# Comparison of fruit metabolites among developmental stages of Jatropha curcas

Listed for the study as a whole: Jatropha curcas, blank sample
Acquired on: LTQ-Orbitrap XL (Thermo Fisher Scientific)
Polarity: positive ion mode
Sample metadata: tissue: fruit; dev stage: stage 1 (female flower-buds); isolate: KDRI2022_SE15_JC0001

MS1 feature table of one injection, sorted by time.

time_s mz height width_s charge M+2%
2183 790.379 3.7e5 10 1 12
2183 409.162 2.2e5 16 1 -
2183 764.207 1.8e5 14 1 26
2183 1080.573 1.0e5 10 1 16
2183 165.076 8.5e4 10 - -
2185 699.355 5.9e5 12 1 9
2185 515.321 5.2e5 12 1 -
2185 418.222 4.0e5 16 1 3
2185 425.136 3.9e5 16 1 7
2185 432.238 3.5e5 12 1 -
2185 811.308 3.4e5 10 1 9
2185 358.164 2.6e5 12 2 -
2185 335.258 2.2e5 12 1 -
2185 715.329 2.1e5 14 1 -
2185 1370.768 1.9e5 10 1 29
2185 762.210 1.5e5 18 1 -
2185 366.150 1.4e5 14 2 -
2185 1125.684 1.2e5 40 - -
2185 350.175 1.2e5 12 2 -
2185 995.453 1.1e5 12 1 20
2185 488.264 1.1e5 10 - -
2185 1148.598 1.0e5 10 2 -
2185 474.248 1.0e5 10 1 -
2185 261.221 9.3e4 12 - -
2185 445.233 8.4e4 16 1 -
2187 291.195 4.2e5 16 1 -
2187 369.263 2.5e5 12 1 -
2191 505.279 4.5e5 18 1 -
2193 541.615 1.0e5 33 - -
2195 347.182 2.3e5 11 1 -
2195 325.201 1.4e5 13 1 -
2197 342.227 2.0e5 11 1 -
2197 370.258 1.0e5 9 - -
2199 307.190 1.1e5 16 1 -
2200 269.174 1.1e5 12 1 -
2200 404.300 8.7e4 12 1 -
2200 289.179 8.3e4 14 1 -
2200 583.290 8.2e4 17 - -
2202 329.172 1.8e5 12 1 -
2202 409.256 1.5e5 10 1 -
2204 158.154 1.1e5 12 - -
2207 253.080 4.0e5 16 1 -
2207 253.091 4.0e5 16 1 -
2207 253.072 1.2e5 14 - -
2207 254.093 8.3e4 13 - -
2210 253.069 9.4e4 12 - -
2210 253.103 9.2e4 9 - -
2212 253.099 1.1e5 11 - -
2212 253.066 8.8e4 11 - -
2215 403.228 7.8e5 23 2 -
2215 805.458 7.0e5 23 1 6
2215 411.214 3.6e5 23 2 -
2215 1194.164 2.6e5 20 2 -
2215 396.234 9.0e4 20 2 -
2216 395.239 2.6e5 25 1 -
2216 794.963 1.8e5 18 2 -
2216 778.988 1.7e5 17 2 -
2218 1178.211 1.4e5 15 - -
2219 767.529 7.4e5 14 1 12
2219 767.467 7.0e5 12 1 11
2219 767.539 4.8e5 18 - -
2219 767.397 1.3e5 12 1 -
2219 1150.751 1.3e5 12 2 -
2219 1375.776 1.2e5 20 - -
2219 767.606 1.1e5 15 1 -
2221 786.476 4.0e5 18 2 -
2221 798.544 3.8e5 17 1 9
2221 812.560 3.6e5 17 1 8
2221 170.445 1.8e5 9 - -
2221 1169.724 1.6e5 15 2 -
2221 749.488 1.5e5 9 1 -
2221 170.557 1.4e5 9 - -
2221 868.586 1.2e5 12 1 -
2221 1001.676 1.1e5 20 1 -
2222 767.548 2.5e5 15 1 28
2222 767.569 2.3e5 11 1 -
2222 767.449 2.2e5 14 1 -
2222 767.439 2.0e5 14 1 -
2222 767.585 1.2e5 11 1 -
2222 1177.710 9.0e4 15 1 29
2224 768.541 2.5e5 15 1 -
2224 767.561 2.0e5 18 1 -
2224 778.487 1.7e5 18 - -
2224 433.235 1.6e5 21 1 -
2224 384.255 1.3e5 17 2 -
2224 767.418 1.2e5 15 1 -
2225 794.462 2.2e5 18 - -
2225 1193.663 1.6e5 23 - -
2225 1376.779 1.1e5 20 - -
2225 403.248 8.0e4 11 - -
2227 395.741 1.1e5 25 - -
2229 694.401 5.8e5 11 1 7
2229 353.268 3.5e5 9 1 -
2229 677.374 3.3e5 9 1 8
2229 515.321 2.8e5 9 1 -
2229 699.356 1.0e5 11 1 -
2230 473.362 8.6e4 13 - -
2235 235.184 8.5e4 17 - -
2237 643.417 2.2e5 18 1 -
2237 349.177 2.1e5 18 1 7
